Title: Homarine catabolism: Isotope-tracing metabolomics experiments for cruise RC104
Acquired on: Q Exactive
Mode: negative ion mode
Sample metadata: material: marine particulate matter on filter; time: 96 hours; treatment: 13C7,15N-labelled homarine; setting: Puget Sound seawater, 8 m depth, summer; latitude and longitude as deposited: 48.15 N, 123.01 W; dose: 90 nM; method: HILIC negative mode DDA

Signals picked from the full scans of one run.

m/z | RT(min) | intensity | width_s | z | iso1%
161.0444 | 12.41 | 4.5e4 | 84 | - | -
212.1304 | 12.41 | 3.7e4 | 11 | - | -
125.8978 | 12.41 | 2.6e4 | 63 | - | -
397.0140 | 12.41 | 2.3e4 | 16 | - | -
93.0163 | 12.41 | 2.2e4 | 21 | - | -
227.0572 | 12.41 | 1.8e4 | 11 | - | -
244.1410 | 12.41 | 1.6e4 | 18 | - | -
61.9839 | 12.41 | 1.4e4 | 38 | - | -
339.0363 | 12.43 | 4.4e4 | 20 | - | -
94.9629 | 12.43 | 4.3e4 | 43 | - | -
355.0013 | 12.43 | 3.1e4 | 23 | - | -
162.0662 | 12.43 | 2.3e4 | 6 | - | -
212.2383 | 12.43 | 2.2e4 | 13 | - | -
131.0813 | 12.43 | 1.9e4 | 12 | - | -
189.0773 | 12.43 | 1.8e4 | 16 | - | -
156.9384 | 12.43 | 1.7e4 | 16 | - | -
62.9991 | 12.43 | 1.5e4 | 11 | - | -
341.0209 | 12.46 | 2.1e4 | 16 | - | -
61.9915 | 12.46 | 1.5e4 | 10 | - | -
131.0337 | 12.47 | 8.5e4 | 24 | - | -
212.8742 | 12.47 | 5.1e4 | 10 | - | -
172.9569 | 12.47 | 1.9e4 | 53 | - | -
283.6310 | 12.47 | 1.9e4 | 189 | - | -
246.1454 | 12.47 | 1.7e4 | 12 | - | -
503.1614 | 12.49 | 6.4e4 | 38 | - | -
87.0438 | 12.49 | 5.4e4 | 81 | - | -
211.2790 | 12.49 | 5.2e4 | 10 | - | -
221.1540 | 12.49 | 1.7e4 | 23 | - | -
681.2089 | 12.51 | 9.8e4 | 22 | 1 | 39
340.1005 | 12.51 | 3.5e4 | 23 | - | -
216.1345 | 12.51 | 2.4e4 | 20 | - | -
168.0422 | 12.51 | 1.6e4 | 24 | - | -
212.2362 | 12.53 | 3.7e4 | 8 | - | -
134.0342 | 12.53 | 2.8e4 | 13 | - | -
228.0694 | 12.53 | 2.0e4 | 116 | - | -
136.8617 | 12.53 | 1.9e4 | 12 | - | -
208.9491 | 12.53 | 1.3e4 | 14 | - | -
61.0037 | 12.55 | 1.9e4 | 19 | - | -
119.0238 | 12.55 | 1.4e4 | 33 | - | -
87.0438 | 12.57 | 5.5e4 | 109 | - | -
182.0119 | 12.57 | 2.7e4 | 24 | - | -
843.2609 | 12.59 | 3.4e4 | 19 | 1 | 43
256.0669 | 12.59 | 1.6e4 | 10 | - | -
239.1396 | 12.59 | 1.3e4 | 38 | - | -
136.8618 | 12.61 | 2.3e4 | 11 | - | -
421.1273 | 12.63 | 2.5e4 | 21 | - | -
175.0607 | 12.63 | 2.2e4 | 23 | - | -
122.9840 | 12.63 | 2.0e4 | 34 | - | -
114.9004 | 12.63 | 2.0e4 | 48 | - | -
180.9749 | 12.63 | 1.5e4 | 21 | - | -
192.9715 | 12.65 | 2.2e4 | 22 | - | -
152.0107 | 12.65 | 1.6e4 | 38 | - | -
233.0512 | 12.68 | 4.5e4 | 14 | - | -
96.9761 | 12.69 | 6.5e4 | 18 | - | -
154.0111 | 12.69 | 4.0e4 | 29 | - | -
269.9930 | 12.69 | 1.3e4 | 22 | - | -
61.0170 | 12.71 | 9.5e4 | 7 | - | -
134.0460 | 12.71 | 3.9e4 | 21 | - | -
95.9604 | 12.71 | 2.4e4 | 36 | - | -
212.2383 | 12.71 | 2.1e4 | 11 | - | -
232.9677 | 12.71 | 1.5e4 | 41 | - | -
107.0367 | 12.71 | 1.4e4 | 16 | - | -
121.0282 | 12.74 | 3.8e4 | 14 | - | -
665.2142 | 12.74 | 3.2e4 | 28 | - | -
136.9484 | 12.74 | 2.2e4 | 33 | - | -
61.1150 | 12.75 | 8.8e4 | 7 | - | -
68.0128 | 12.75 | 5.4e4 | 22 | - | -
205.9599 | 12.75 | 4.9e4 | 29 | - | -
212.8743 | 12.75 | 4.8e4 | 10 | - | -
121.0507 | 12.75 | 4.3e4 | 20 | - | -
99.0186 | 12.75 | 3.7e4 | 65 | - | -
66.0084 | 12.75 | 3.3e4 | 8 | - | -
152.0455 | 12.75 | 1.8e4 | 23 | - | -
190.0725 | 12.75 | 1.7e4 | 28 | - | -
98.0346 | 12.75 | 1.4e4 | 16 | - | -
145.0508 | 12.78 | 8.9e4 | 19 | 1 | 12
122.0347 | 12.78 | 5.0e4 | 21 | - | -
211.2789 | 12.78 | 4.8e4 | 17 | - | -
118.0398 | 12.78 | 4.8e4 | 19 | - | -
300.0486 | 12.78 | 3.9e4 | 26 | - | -
133.0508 | 12.78 | 3.8e4 | 24 | - | -
186.0776 | 12.78 | 2.8e4 | 12 | - | -
189.0773 | 12.78 | 2.6e4 | 11 | - | -
187.0616 | 12.78 | 2.3e4 | 37 | - | -
133.0589 | 12.78 | 1.8e4 | 18 | - | -
199.0184 | 12.78 | 1.7e4 | 5 | - | -
171.1381 | 12.78 | 1.7e4 | 139 | - | -
216.0883 | 12.78 | 1.5e4 | 16 | - | -
211.7862 | 12.78 | 1.5e4 | 10 | - | -
165.0771 | 12.78 | 1.5e4 | 9 | - | -
202.0726 | 12.78 | 1.4e4 | 21 | - | -
212.0545 | 12.80 | 9.0e4 | 29 | - | -
78.9577 | 12.80 | 8.6e4 | 55 | - | -
187.9868 | 12.80 | 4.1e4 | 29 | - | -
173.0098 | 12.80 | 3.6e4 | 23 | - | -
146.0964 | 12.80 | 2.1e4 | 34 | - | -
198.0529 | 12.80 | 2.0e4 | 9 | - | -
212.0021 | 12.80 | 1.8e4 | 28 | - | -
136.9997 | 12.80 | 1.8e4 | 38 | - | -
245.9778 | 12.80 | 1.6e4 | 36 | - | -
